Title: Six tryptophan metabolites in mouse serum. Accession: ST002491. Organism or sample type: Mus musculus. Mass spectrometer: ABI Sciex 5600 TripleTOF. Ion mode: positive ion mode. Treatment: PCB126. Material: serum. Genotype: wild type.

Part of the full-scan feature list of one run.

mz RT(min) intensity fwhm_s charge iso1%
608.324 16.00 3.6e3 14 - -
809.038 16.00 3.3e3 12 - -
628.293 16.00 2.8e3 14 - -
487.282 16.00 2.3e3 26 - -
541.396 16.04 3.4e3 17 - -
626.297 16.04 3.3e3 17 - -
646.277 16.04 2.6e3 17 - -
447.292 16.04 2.4e3 19 - -
482.405 16.08 3.2e3 17 - -
310.311 16.08 2.7e3 17 - -
425.267 16.12 7.9e3 7 - -
311.258 16.12 2.4e3 10 - -
507.272 16.16 5.8e3 7 - -
303.233 16.24 8.5e4 10 1 24
572.369 16.24 4.1e4 10 1 35
508.340 16.24 9.9e3 10 - -
285.222 16.24 5.8e3 14 - -
359.153 16.24 5.3e3 10 - -
538.387 16.24 2.8e3 14 1 45
361.150 16.24 2.5e3 7 - -
550.387 16.28 1.8e5 10 1 34
303.658 16.28 3.9e3 10 - -
294.671 16.28 3.0e3 10 - -
341.356 16.28 2.2e3 17 - -
355.285 16.39 1.2e4 10 1 26
337.275 16.39 3.9e3 10 - -
377.266 16.39 2.4e3 10 - -
263.238 16.39 2.4e3 10 - -
317.180 16.43 2.4e3 10 - -
279.232 16.47 9.2e4 10 1 22
335.152 16.47 8.8e3 10 1 25
466.329 16.47 7.1e3 12 - -
552.402 16.47 4.7e3 7 1 54
261.221 16.47 4.2e3 10 - -
508.378 16.47 2.9e3 10 - -
379.285 16.47 2.8e3 10 - -
580.434 16.51 2.3e3 14 1 39
468.346 16.59 1.1e4 10 1 26
510.393 16.63 2.7e4 12 1 30
538.388 16.71 2.1e4 21 1 33
